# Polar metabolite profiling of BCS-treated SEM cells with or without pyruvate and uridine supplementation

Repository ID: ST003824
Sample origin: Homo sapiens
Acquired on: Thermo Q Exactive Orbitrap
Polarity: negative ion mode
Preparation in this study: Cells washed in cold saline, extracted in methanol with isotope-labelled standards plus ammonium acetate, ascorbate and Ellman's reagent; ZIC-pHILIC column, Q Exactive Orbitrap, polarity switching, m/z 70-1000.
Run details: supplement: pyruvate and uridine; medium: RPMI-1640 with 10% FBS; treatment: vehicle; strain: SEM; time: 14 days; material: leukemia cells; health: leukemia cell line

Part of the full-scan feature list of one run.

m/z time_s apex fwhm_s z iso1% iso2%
458.902 528 8.4e4 18 - - -
333.077 528 5.8e4 7 - - -
100.004 528 5.5e4 12 - - -
118.998 528 5.3e4 10 - - -
425.087 529 5.4e4 9 - - -
143.108 529 8.6e5 13 - - -
401.057 529 6.4e5 26 - - -
435.078 529 2.0e5 13 1 19 -
265.056 529 1.9e5 15 - - -
74.991 529 1.8e5 32 - - -
159.066 529 1.3e5 33 - - -
112.012 529 1.1e5 33 - - -
118.041 529 1.0e5 29 - - -
413.056 529 9.3e4 10 - - -
144.030 529 9.3e4 30 - - -
397.081 529 8.4e4 13 - - -
281.015 529 8.4e4 24 - - -
173.045 529 6.7e4 7 - - -
464.991 529 6.5e4 33 - - -
118.030 529 5.9e4 24 - - -
523.098 529 5.3e4 9 - - -
321.047 530 1.9e5 32 - - -
448.122 530 1.2e5 7 1 12 -
399.042 530 7.1e4 30 - - -
303.035 530 6.2e4 7 - - -
171.006 531 1.1e6 9 - - -
439.148 531 1.0e6 9 1 21 4
318.096 531 6.9e5 8 1 10 -
347.026 531 6.0e5 24 1 19 -
165.019 531 3.8e5 38 - - -
245.030 531 2.9e5 12 - - -
197.022 531 1.9e5 7 - - -
242.080 531 1.6e5 9 - - -
219.071 531 1.3e5 7 - - -
292.072 531 9.4e4 7 - - -
386.122 531 8.4e4 6 - - -
205.035 531 6.9e4 10 - - -
430.112 531 6.7e4 6 - - -
382.034 531 5.4e4 6 - - -
228.205 531 5.3e4 7 - - -
148.033 532 3.6e5 35 - - -
92.047 532 3.1e5 7 - - -
256.095 532 2.7e5 9 1 11 -
341.073 532 2.3e5 6 - - -
201.113 532 1.4e5 32 - - -
286.919 532 1.3e5 23 - - -
327.033 532 1.1e5 6 - - -
146.025 532 9.1e4 29 - - -
506.096 532 8.3e4 6 - - -
405.048 532 8.3e4 7 - - -
229.083 532 7.8e4 7 - - -
460.900 532 7.6e4 9 - - -
135.045 532 6.7e4 6 - - -
466.133 532 6.4e4 7 - - -
114.056 532 6.2e4 29 - - -
111.020 532 6.1e4 26 - - -
316.117 532 5.9e4 6 - - -
226.049 532 5.6e4 6 - - -
389.034 533 1.2e5 4 - - -
319.048 533 6.4e4 6 - - -
240.059 533 5.8e4 4 - - -
119.035 534 1.1e6 10 - - -
102.020 534 5.6e5 37 - - -
664.119 534 5.3e5 10 1 30 11
390.048 534 5.1e5 4 - - -
348.062 534 3.5e5 6 - - -
432.024 534 2.8e5 4 1 16 -
347.043 534 2.1e5 4 - - -
390.036 534 2.0e5 13 - - -
339.057 534 1.9e5 7 - - -
116.983 534 1.6e5 18 - - -
615.183 534 1.6e5 6 1 21 -
361.022 534 1.5e5 4 - - -
372.031 534 1.5e5 4 - - -
278.998 534 1.3e5 4 - - -
369.004 534 1.2e5 9 - - -
383.986 534 1.1e5 9 - - -
409.008 534 1.0e5 6 - - -
389.053 534 9.9e4 7 - - -
471.025 534 7.4e4 3 - - -
293.051 534 7.2e4 4 - - -
230.980 534 7.1e4 12 - - -
431.120 534 7.0e4 4 - - -
346.046 534 6.4e4 4 - - -
288.917 534 5.8e4 13 - - -
391.032 535 8.5e5 14 - - -
381.110 535 1.4e5 9 1 14 -
381.982 535 8.4e4 15 - - -
71.014 535 1.0e6 9 - - -
432.128 535 6.7e5 7 1 10 -
392.052 535 6.1e5 6 - - -
357.027 535 4.4e5 11 - - -
608.160 535 3.5e5 7 1 57 -
239.060 535 2.7e5 36 - - -
557.144 535 2.3e5 4 - - -
350.050 535 1.8e5 28 - - -
356.030 535 1.7e5 4 - - -
241.217 535 1.7e5 34 - - -
543.060 535 1.6e5 35 - - -
321.014 535 1.5e5 6 - - -
